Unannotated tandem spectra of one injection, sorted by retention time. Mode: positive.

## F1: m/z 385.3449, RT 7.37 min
385.3463 (100), 367.3307 (85), 383.2792 (59), 383.2471 (46), 214.1734 (31), 383.3182 (26), 311.2750 (24), 213.1765 (23), 185.1300 (21), 254.2067 (21), 365.3091 (19), 171.1219 (19), 308.3010 (18), 159.0957 (18), 215.1752 (17), 191.1733 (16), 278.2183 (16), 259.2121 (16), 136.1236 (15), 123.1201 (15), 155.1072 (15), 203.1724 (15), 348.3062 (14), 242.1990 (14), 105.0697 (14), 151.1081 (14), 188.1365 (14), 241.2010 (14), 201.0906 (12), 255.1962 (12), 257.2152 (12), 368.3029 (12), 247.2133 (12), 191.0936 (12), 206.2082 (12), 243.1649 (12)

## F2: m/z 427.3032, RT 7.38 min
427.3065 (100), 411.3546 (27), 159.1196 (23), 425.3506 (21), 425.2937 (18), 425.2354 (18), 147.1147 (17), 159.1047 (14), 163.1534 (14), 425.2146 (13), 425.2620 (13), 401.3459 (13), 255.0663 (12), 328.1976 (12), 409.3049 (12), 139.0632 (12), 236.1712 (11), 235.1693 (11), 313.1791 (11), 158.0544 (11), 353.2724 (11), 187.1477 (11), 325.2054 (11), 411.3023 (11), 174.1036 (10), 175.1061 (10), 391.2849 (10), 298.0398 (10), 97.0684 (10), 193.0845 (10), 210.1510 (10), 232.2016 (10), 283.2194 (10), 369.3122 (10), 409.3403 (10), 243.2068 (9)

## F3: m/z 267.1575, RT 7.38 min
267.1581 (100), 248.1314 (24)

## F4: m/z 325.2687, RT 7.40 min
307.1879 (100), 107.0817 (92), 291.2468 (88), 307.2491 (82), 308.2639 (74), 207.2109 (73), 307.2980 (67), 309.1371 (67), 267.1664 (61), 289.2577 (39), 167.1027 (31)

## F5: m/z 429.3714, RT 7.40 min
413.3470 (100), 411.3575 (87), 427.3119 (84), 427.2664 (72), 427.3469 (67), 409.3082 (67), 393.3595 (42), 245.2283 (40), 85.1041 (38), 119.0901 (37), 414.3473 (37), 138.1345 (35), 327.2390 (32), 127.0509 (32), 176.1227 (32), 367.3289 (32), 397.3464 (32), 135.0826 (31), 169.0986 (31), 175.1046 (31), 400.8408 (31), 95.0893 (28), 163.1458 (28), 314.2479 (28), 178.1337 (28), 327.3048 (28), 93.0677 (27), 207.1661 (27), 227.1814 (27), 300.2590 (27), 327.2092 (27), 287.2576 (26), 107.0777 (25), 109.1046 (25), 229.1842 (25), 412.3736 (25)

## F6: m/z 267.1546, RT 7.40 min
107.0887 (100), 97.0642 (92), 250.1520 (88), 185.1626 (80), 249.1430 (73), 177.1544 (65)

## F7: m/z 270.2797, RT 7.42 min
270.2796 (100), 233.2173 (12), 251.2377 (11), 191.1742 (8), 163.1360 (7), 251.1873 (7), 109.0999 (6), 148.0805 (6), 225.1441 (6), 125.1010 (6), 185.1143 (5), 111.0825 (5), 179.1427 (5), 123.1224 (4)

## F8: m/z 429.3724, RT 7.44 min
427.2944 (100), 411.3519 (84), 427.3317 (83), 159.0995 (46), 111.1182 (40), 227.1414 (36), 99.0464 (35), 295.2395 (35), 381.3143 (35), 229.1309 (34), 413.3294 (34), 414.3461 (33), 345.1746 (32), 411.2826 (32), 243.1682 (31), 257.1954 (29), 255.2287 (28), 189.1333 (27), 391.1905 (27), 147.1196 (27), 427.2323 (27), 201.1745 (26), 233.2233 (26), 393.3155 (26), 169.0922 (25), 171.1147 (25), 412.2975 (25), 177.1011 (24), 179.1435 (24), 252.1539 (24), 175.1451 (24), 199.1582 (24), 135.1200 (23), 157.0995 (23), 203.1326 (23), 412.3403 (23)

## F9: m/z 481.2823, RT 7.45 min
479.2668 (100), 479.2379 (93), 479.3240 (63), 95.0844 (56), 211.1430 (52), 443.2934 (50), 479.4019 (47), 125.0630 (44), 308.2155 (44), 175.1293 (42), 464.3334 (42), 466.3323 (41), 443.3231 (39), 367.1257 (37), 275.1792 (32), 177.1235 (31), 321.1368 (31), 349.1090 (31), 478.6724 (31), 425.2265 (30), 184.1448 (29), 305.2698 (29), 322.1543 (29), 478.3539 (28), 271.2269 (27), 283.1635 (27), 441.3245 (26), 252.1068 (25), 381.2772 (25), 265.2115 (25), 228.1706 (23), 163.1001 (22), 272.1562 (21), 478.3790 (21), 407.2129 (20), 278.2036 (18)

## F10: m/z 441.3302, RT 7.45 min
424.3236 (100), 323.1496 (62), 305.1704 (61), 423.3305 (60), 217.2067 (56), 190.1155 (53), 207.1690 (52), 423.2957 (52), 423.3625 (51), 206.1366 (48), 137.1325 (46), 182.1581 (46), 310.1866 (46), 147.1128 (45), 113.0900 (44), 271.1276 (44), 293.2025 (44), 97.1014 (44), 177.1668 (44), 423.2648 (43), 161.1056 (42), 425.2978 (41), 177.0835 (40), 337.2174 (40), 165.1666 (40), 168.1400 (40), 225.1238 (40), 293.1816 (40), 421.3257 (40), 257.2397 (39), 343.2483 (39), 395.3213 (39), 169.0886 (38), 215.1613 (36), 99.0787 (36), 426.3408 (36)

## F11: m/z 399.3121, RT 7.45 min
399.3069 (100), 397.3279 (24), 397.2946 (15), 381.3523 (11), 173.1291 (10), 111.0742 (9), 365.3712 (8), 243.1800 (8), 162.1033 (8), 193.2112 (8), 289.1890 (7), 153.0829 (6), 178.1547 (6), 189.1152 (6), 273.8340 (6), 380.3398 (6), 397.2344 (5), 187.1481 (5), 312.2609 (5), 338.1028 (5), 272.8352 (5), 363.4348 (3), 363.9164 (2)

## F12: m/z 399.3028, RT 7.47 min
399.3049 (100), 96.0947 (15), 380.2969 (9), 393.2100 (9), 397.2863 (8), 379.3227 (8), 269.1044 (7), 397.4076 (7), 235.2530 (7), 353.3219 (7), 397.3261 (7), 207.1148 (6), 287.2258 (6), 276.2800 (6), 257.0673 (5), 273.2240 (4)

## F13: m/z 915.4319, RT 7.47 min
601.3098 (100), 602.3152 (26), 315.0899 (10), 527.2385 (8), 603.3186 (7), 259.0300 (6), 913.6083 (4), 575.3065 (4), 399.1855 (4), 601.1732 (3), 271.1676 (3), 499.2325 (3), 261.0429 (3), 546.2488 (3), 545.2455 (3), 483.3008 (3), 459.2431 (3), 469.2818 (3), 501.2822 (3), 913.5023 (3), 235.1029 (3), 491.3139 (3), 913.5656 (3), 297.1272 (3), 680.4436 (3), 446.2298 (3), 551.3483 (3), 473.2785 (2), 383.2006 (2), 255.1197 (2), 394.2554 (2), 576.2689 (2), 912.5440 (2), 399.1494 (2), 443.1930 (2), 445.1967 (2)

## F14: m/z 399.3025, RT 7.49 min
399.3057 (100), 397.2891 (11), 109.0964 (11), 179.1431 (10), 233.1880 (10), 397.3050 (10), 247.2209 (9), 379.2799 (9), 167.1068 (8), 243.1199 (8), 225.2218 (8), 202.0972 (7), 221.2141 (7), 275.2715 (7), 271.1613 (7), 382.3246 (7), 202.2422 (6), 131.0554 (6), 381.3425 (6), 219.1326 (6), 352.3014 (6), 114.0963 (5), 281.2288 (4), 397.2180 (4), 257.1268 (3), 315.9457 (3), 397.4762 (2)

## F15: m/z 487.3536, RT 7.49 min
485.3323 (100), 485.3781 (94), 441.3489 (87), 281.2462 (79), 471.3545 (79), 245.2214 (76), 129.0741 (73), 257.1371 (69), 173.0866 (68), 131.0735 (64), 415.3259 (62), 469.3290 (62), 128.0690 (57), 333.1802 (57), 170.1011 (53), 420.3564 (52), 450.3311 (52), 255.1811 (49), 85.0980 (48), 173.1332 (48), 261.0582 (48), 484.3684 (46), 157.0336 (45), 467.2971 (44), 219.1760 (42), 275.1799 (42), 298.2223 (42), 423.3317 (41), 471.3025 (41), 470.2512 (40), 195.1724 (38), 441.2910 (37), 453.3427 (36), 470.3476 (36), 294.2066 (35), 375.3429 (35)

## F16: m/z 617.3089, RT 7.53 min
617.3060 (100), 615.4152 (14), 317.1697 (12), 259.0369 (12), 615.4570 (9), 337.0948 (9), 315.1037 (8), 290.2841 (7), 349.0909 (6), 269.1262 (6), 270.3105 (6), 249.0959 (6), 246.1579 (5), 332.9965 (5), 139.0667 (5), 232.0875 (5), 567.4477 (5), 331.0858 (5), 597.2993 (5), 332.9767 (5), 179.0598 (4), 316.0896 (4), 391.1866 (4), 476.3061 (4), 432.2144 (4), 579.4656 (4), 105.0652 (4), 562.2352 (4), 262.2198 (4), 315.0090 (4), 614.4240 (4), 336.9884 (4), 337.0383 (4), 599.3885 (4), 614.3811 (4), 396.3643 (4)

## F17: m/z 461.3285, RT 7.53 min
443.2972 (100), 461.3245 (81), 444.3138 (41), 415.3243 (34), 303.1701 (24), 459.2737 (20), 95.0882 (19), 423.2744 (17), 443.2408 (16), 168.1005 (15), 111.0986 (14), 416.3491 (14), 323.2070 (14), 175.1610 (14), 317.2076 (14), 367.3361 (14), 93.0656 (13), 251.2375 (13), 201.0882 (13), 345.2294 (13), 459.3474 (13), 441.3707 (13), 303.2002 (13), 425.3311 (12), 162.0619 (12), 256.2218 (12), 205.0916 (12), 243.1428 (12), 401.2827 (12), 218.1586 (12), 187.1570 (11), 275.2562 (11), 171.1244 (11), 191.0686 (11), 299.2556 (11), 397.3191 (11)

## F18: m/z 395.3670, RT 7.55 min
393.3112 (100), 393.3410 (93), 161.1371 (88), 159.1220 (87), 145.0911 (72), 155.0592 (62), 322.2732 (60), 301.2770 (52), 145.1142 (50), 229.1999 (48), 275.2732 (46), 169.0968 (45), 201.1650 (45), 213.1667 (45), 176.1465 (44), 213.1017 (43), 287.2737 (43), 181.0723 (42), 337.1057 (42), 362.1609 (42), 125.0915 (42), 380.3132 (41), 234.2306 (39), 303.3080 (38), 321.3107 (36), 277.1923 (35), 359.3246 (35), 280.1564 (34), 363.3215 (34), 337.2480 (33), 290.2745 (32), 305.2501 (32), 277.2725 (31), 393.2137 (29), 337.0441 (27), 393.2587 (27)

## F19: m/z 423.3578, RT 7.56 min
423.3618 (100), 421.3138 (61), 180.9819 (50), 405.3526 (46), 269.2039 (43), 403.3182 (39), 325.2682 (32), 119.0890 (32), 295.2366 (31), 291.2547 (28), 180.1279 (27), 405.2411 (26), 147.1097 (24), 237.0492 (24), 405.3258 (24), 125.1298 (24), 269.2300 (24), 109.0695 (24), 306.0959 (24), 281.2295 (23), 311.0989 (23), 379.3564 (23), 365.0925 (23), 421.2231 (23), 175.1551 (22), 201.1191 (22), 321.2531 (22), 280.2287 (21), 164.1506 (21), 241.1463 (21), 406.2928 (21), 350.2473 (20), 154.1694 (20), 183.2109 (20), 227.1876 (20), 247.2298 (20)

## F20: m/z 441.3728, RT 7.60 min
439.3139 (100), 423.3539 (56), 424.3668 (36), 313.2578 (34), 217.1889 (33), 425.3498 (32), 425.3135 (28), 405.3272 (26), 245.2298 (24), 149.1328 (22), 190.1657 (22), 233.0876 (22), 269.2199 (22), 175.1459 (22), 299.2710 (20), 257.2153 (19), 179.1267 (19), 236.1728 (18), 239.1770 (17), 406.3469 (17), 173.1204 (17), 213.1626 (16), 189.1647 (15), 423.2673 (15), 235.1694 (15), 219.1782 (15), 259.2478 (15), 280.1447 (15), 243.1980 (14), 161.1286 (14), 287.2004 (14), 191.1749 (14), 205.1954 (14), 241.0488 (13), 95.0465 (13), 141.0555 (13)

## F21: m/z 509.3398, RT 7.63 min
509.3437 (100), 507.3159 (34), 507.3757 (14), 239.2448 (11), 97.0609 (11), 203.0525 (10), 465.2976 (10), 243.1715 (9), 215.1684 (9), 283.2655 (8), 435.3035 (8), 483.3013 (8), 197.1385 (8), 243.1946 (8), 467.2712 (8), 157.1046 (8), 274.1117 (7), 506.3913 (7), 166.1262 (7), 227.1625 (7), 262.2449 (7), 125.0985 (7), 468.3705 (7), 133.0710 (7), 135.0781 (7), 347.2779 (7), 407.3213 (7), 191.1708 (7), 205.1301 (7), 249.1664 (7), 225.0867 (7), 299.2373 (7), 495.3445 (7), 275.2126 (6), 227.1363 (6), 233.0823 (6)

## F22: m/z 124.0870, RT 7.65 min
124.0849 (100), 81.0761 (12)

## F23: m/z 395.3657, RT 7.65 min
395.3715 (100), 159.1143 (20), 173.1303 (20), 241.1956 (17), 189.1686 (16), 97.0931 (15), 129.1145 (15), 174.1338 (14), 377.3116 (14), 256.2152 (13), 378.3262 (13), 105.0695 (13), 227.2014 (13), 361.3073 (12), 213.1621 (12), 314.2504 (12), 175.1489 (11), 187.0174 (11), 153.1634 (10), 337.1000 (10), 147.1223 (10), 275.2749 (9), 337.0788 (9), 166.1221 (9), 379.3369 (9), 125.1388 (9), 302.2732 (9), 339.0003 (9), 195.1180 (8), 252.1855 (8), 147.1052 (7), 149.1037 (7), 152.1513 (7), 194.1137 (7), 145.0986 (7), 175.1019 (7)

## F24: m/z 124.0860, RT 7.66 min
124.0883 (100), 123.0832 (9)

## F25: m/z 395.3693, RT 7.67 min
395.3650 (100), 185.1284 (28), 105.0720 (23), 173.0982 (21), 171.1121 (17), 393.2941 (15), 349.2951 (13), 133.0822 (12), 193.1535 (12), 179.1810 (11), 95.0708 (11), 307.2638 (11), 299.2696 (11), 125.1414 (10), 131.0837 (10), 370.1728 (10), 351.1173 (9), 328.2186 (9), 203.1723 (9), 147.1219 (9), 160.1194 (9), 254.1858 (9), 107.0651 (8), 159.1114 (8), 388.3505 (8), 111.1189 (8), 139.1163 (8), 145.0982 (8), 377.3587 (8), 337.1158 (8), 255.2037 (7), 205.2065 (7), 336.1401 (7), 354.1983 (7), 393.2367 (7), 229.1841 (7)

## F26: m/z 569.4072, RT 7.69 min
569.3997 (100), 265.2572 (63), 284.2650 (55), 283.2631 (52), 266.2491 (41), 567.3983 (29), 567.3218 (17), 530.5090 (16), 549.4994 (15), 435.2905 (15), 248.2460 (12), 94.0765 (12), 306.2059 (12), 249.2124 (11), 181.1521 (11), 213.1895 (11), 147.0797 (11), 550.5266 (11), 275.1808 (10), 142.1770 (10), 205.2036 (10), 369.3249 (10), 157.0996 (10), 163.1140 (10), 163.1618 (10), 210.1909 (10), 81.0700 (9), 567.2256 (9), 294.2322 (9), 195.1746 (9), 249.2306 (9), 263.2209 (9), 548.5159 (9), 554.4363 (9), 279.2328 (9), 285.2789 (9)

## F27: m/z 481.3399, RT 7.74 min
481.3438 (100), 479.3321 (28), 479.2820 (23), 227.1339 (21), 189.1209 (16), 464.3246 (14), 465.3803 (14), 97.1058 (14), 351.2194 (13), 125.0884 (12), 341.3007 (12), 366.3123 (12), 144.0983 (11), 447.3949 (10), 171.0561 (10), 271.2617 (10), 437.3323 (9), 463.3812 (9), 479.4240 (9), 261.1769 (9), 136.0651 (9), 171.0945 (9), 365.2339 (9), 153.0877 (8), 252.0914 (8), 325.2056 (8), 323.2599 (8), 256.1403 (8), 371.2332 (8), 419.3781 (8), 320.2280 (8), 241.1003 (7), 280.2263 (7), 361.2997 (7), 409.3404 (7), 294.2071 (7)

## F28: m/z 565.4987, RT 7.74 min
265.2497 (100), 283.2582 (87), 207.1335 (60), 251.1302 (30), 563.3757 (26), 298.1465 (26), 135.1200 (23), 563.4263 (21), 251.0965 (15), 266.2569 (15), 191.1659 (15), 226.1685 (14), 284.2391 (14), 284.2820 (14), 353.2345 (14), 563.3377 (14), 265.0507 (13), 127.1392 (13), 143.1063 (12), 529.5222 (11), 264.9376 (11), 293.1976 (11), 294.2277 (11), 93.0703 (10), 121.1012 (10), 250.1586 (10), 291.1646 (10), 549.4307 (10), 199.1720 (10), 275.1218 (10), 363.2918 (10), 247.2532 (10), 267.1078 (10), 530.5125 (10), 179.1766 (10), 206.2024 (10)

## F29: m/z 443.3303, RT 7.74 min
427.3544 (100), 441.3649 (50), 109.1070 (49), 381.3493 (44), 428.3787 (42), 303.2037 (35), 285.2573 (34), 441.2627 (33), 269.1910 (33), 409.3592 (33), 110.1076 (30), 357.2651 (28), 137.1015 (28), 399.3527 (27), 194.1042 (27), 173.0980 (27), 141.0902 (26), 289.1360 (25), 99.0508 (25), 151.1199 (25), 441.3155 (24), 95.0883 (24), 225.1715 (24), 389.1604 (24), 424.3923 (23), 229.1959 (22), 175.1368 (22), 315.0976 (22), 124.1030 (22), 173.1312 (22), 279.2155 (22), 313.2959 (22), 296.2567 (21), 219.1447 (21), 241.1836 (21), 137.1327 (20)

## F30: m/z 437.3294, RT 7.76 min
437.3269 (100), 311.2756 (53), 231.1404 (37), 435.3168 (31), 419.3301 (21), 421.2730 (20), 324.2941 (19), 187.1536 (19), 189.1639 (19), 231.1794 (18), 89.0572 (17), 325.2424 (17), 217.1904 (17), 241.2035 (16), 421.3529 (16), 435.3815 (15), 97.0693 (15), 311.2475 (15), 161.1302 (15), 261.1826 (15), 276.2071 (15), 403.3322 (15), 203.1780 (14), 297.2477 (14), 418.3203 (14), 133.0938 (14), 312.2540 (14), 321.2071 (14), 187.1298 (13), 417.4042 (13), 214.1481 (12), 311.1690 (11), 408.3576 (11), 239.1606 (11), 227.1802 (10), 255.1723 (10)

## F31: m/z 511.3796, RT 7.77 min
451.3594 (100), 511.3721 (93), 187.1400 (67), 203.1877 (46), 187.1587 (44), 207.1130 (42), 493.3918 (42), 509.3023 (40), 467.3385 (40), 143.0623 (39), 509.3672 (37), 221.0943 (35), 509.2007 (34), 391.3109 (34), 201.1636 (33), 319.2126 (32), 247.1665 (31), 169.1039 (30), 188.1102 (30), 509.3949 (30), 83.0830 (29), 261.1655 (29), 468.3612 (28), 438.3074 (27), 161.1309 (27), 133.0780 (26), 270.2147 (26), 245.2110 (26), 509.4661 (26), 327.1999 (25), 167.1058 (24), 168.1093 (24), 227.1247 (24), 255.1420 (23), 391.3480 (23), 227.1882 (22)

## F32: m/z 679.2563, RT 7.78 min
365.1337 (100), 337.1009 (50), 366.1395 (21), 339.1180 (9), 338.1065 (9), 677.4556 (5), 676.4769 (4), 338.0770 (4), 676.4220 (3), 243.1024 (3), 367.1346 (3), 177.1424 (2), 280.2506 (2), 123.0918 (2), 273.1523 (2), 189.1079 (2), 368.2963 (2), 111.0823 (2), 233.1520 (2), 677.3608 (2), 247.0606 (2), 365.2063 (2), 390.2576 (2)

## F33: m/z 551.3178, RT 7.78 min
551.3098 (100), 549.3558 (20), 549.3914 (17), 163.1135 (12), 338.1079 (11), 477.2560 (11), 338.0693 (10), 478.2310 (10), 241.1333 (9), 353.2419 (9), 294.2100 (9), 451.2346 (8), 257.1883 (8), 215.1706 (8), 450.2573 (8), 548.3948 (8), 549.3045 (8), 225.1607 (7), 273.2790 (7), 296.2177 (7), 211.1330 (7), 310.2723 (7), 378.2321 (7), 428.3959 (7), 91.0599 (6), 217.0703 (6), 89.0499 (6), 183.0596 (6), 233.1342 (6), 270.2670 (6), 95.0922 (6), 395.2022 (6), 267.0967 (6), 267.1151 (6), 371.1118 (6), 293.2157 (6)

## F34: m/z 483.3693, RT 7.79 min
483.3715 (100), 481.3435 (55), 227.1339 (16), 481.2159 (9), 311.2862 (8), 445.3576 (8), 189.1089 (7), 276.2006 (7), 155.0898 (6), 139.0793 (6), 342.1500 (6), 124.1285 (6), 171.1003 (5), 464.3840 (5), 207.1033 (5), 274.1002 (5), 347.2254 (5), 357.8610 (5), 201.0718 (5), 343.3098 (5), 399.3246 (5), 406.3647 (5), 424.3692 (5), 427.3471 (5), 97.1037 (4), 125.0920 (4), 466.3548 (4), 125.0641 (4), 174.1215 (4), 191.1065 (4), 205.1131 (4), 243.1670 (4), 284.1995 (4), 369.2239 (4), 399.3618 (4), 201.0302 (4)

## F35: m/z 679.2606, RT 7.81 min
365.1343 (100), 337.1064 (50), 366.1369 (15), 338.1091 (9), 366.0552 (4), 365.0465 (3), 676.4664 (3), 233.0782 (3), 677.4763 (3), 227.1204 (3), 168.1476 (2), 253.0406 (2), 367.1316 (2), 370.2779 (2), 338.0399 (2), 563.3721 (2), 309.2469 (2), 677.3202 (2)

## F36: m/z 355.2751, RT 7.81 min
355.2797 (100), 331.2892 (31), 95.0158 (18), 115.0543 (16), 155.1483 (15), 353.2760 (14), 215.1378 (14), 336.2977 (14), 223.2133 (12), 115.0763 (12), 185.1401 (12), 214.1623 (12), 333.3097 (10), 221.2082 (10), 227.1951 (10), 319.3328 (8), 353.1092 (8), 337.2818 (7), 230.1369 (6), 195.1705 (5)

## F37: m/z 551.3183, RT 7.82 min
551.3195 (100), 549.3893 (26), 496.2680 (8), 449.2461 (7), 133.0872 (7), 449.1824 (6), 234.0111 (5), 315.1901 (5), 535.4034 (5), 548.3554 (5), 271.2043 (5), 479.1375 (5), 166.0982 (5), 243.1033 (5), 285.1837 (4), 315.2940 (4), 219.1704 (4), 451.2606 (4), 323.1842 (4), 97.1030 (4), 451.3184 (4), 495.2511 (4), 349.1929 (4), 269.0534 (4), 511.3428 (4), 145.0796 (4), 153.0772 (4), 179.0793 (3), 495.1977 (3), 300.2720 (3), 339.1099 (3), 513.2919 (3), 422.3542 (3), 478.2322 (3), 275.2003 (3), 255.1335 (3)

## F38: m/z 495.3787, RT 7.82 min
277.2207 (100), 95.0861 (62), 295.2214 (61), 493.2216 (51), 239.1742 (44), 295.2002 (39), 183.1635 (37), 475.3361 (36), 264.2373 (34), 223.1191 (34), 361.1883 (34), 111.0876 (31), 198.0836 (31), 113.0974 (30), 493.3300 (30), 478.3832 (29), 159.1080 (28), 195.1437 (28), 457.3329 (28), 479.3713 (28), 159.0633 (27), 431.3172 (26), 184.1670 (25), 460.3608 (25), 461.3648 (25), 259.1788 (24), 234.0829 (24), 353.2492 (23), 408.3606 (23), 211.1168 (21), 275.2719 (21), 179.1231 (21), 204.1374 (21), 414.2300 (20), 296.2409 (19), 219.1611 (18)

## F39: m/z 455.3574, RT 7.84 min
455.3586 (100), 437.3172 (36), 111.1141 (31), 337.2880 (27), 417.3626 (25), 207.1314 (23), 453.3329 (23), 188.1506 (21), 439.3657 (21), 277.2214 (21), 311.2231 (20), 293.2878 (19), 196.1305 (19), 327.2534 (19), 263.1660 (18), 377.2916 (18), 395.3641 (18), 258.2196 (18), 367.3274 (17), 121.0888 (17), 186.1463 (17), 413.3642 (17), 151.0827 (17), 239.1803 (17), 287.2098 (17), 159.0736 (16), 422.3519 (16), 426.3360 (16), 128.0348 (15), 97.0643 (15), 299.1885 (15), 251.0308 (15), 95.0393 (15), 325.2022 (15), 385.3792 (15), 395.2783 (15)

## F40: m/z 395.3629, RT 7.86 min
395.3641 (100), 241.1893 (12), 109.0971 (12), 105.0654 (11), 215.1884 (11), 227.1803 (10), 159.1174 (9), 337.2553 (8), 259.2472 (8), 97.1003 (7), 255.2096 (7), 393.2543 (7), 175.1552 (6), 257.2306 (6), 145.1088 (6), 95.0923 (6), 243.1966 (6), 283.2393 (6), 353.2352 (6), 393.3377 (6), 159.0526 (6), 205.1874 (6), 85.1019 (5), 113.0617 (5), 123.1013 (5), 203.1661 (5), 287.2476 (5), 301.2725 (5), 393.3607 (5), 216.1802 (5), 392.3278 (5), 238.1129 (5), 317.3186 (5), 173.1195 (5), 298.2213 (5), 159.0822 (5)

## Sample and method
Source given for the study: environmental samples
MS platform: maXis
Treatment: cadaver decomposition
Setting: semi-arid steppe facility
Method: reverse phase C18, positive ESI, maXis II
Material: soil swab near human cadaver
Study: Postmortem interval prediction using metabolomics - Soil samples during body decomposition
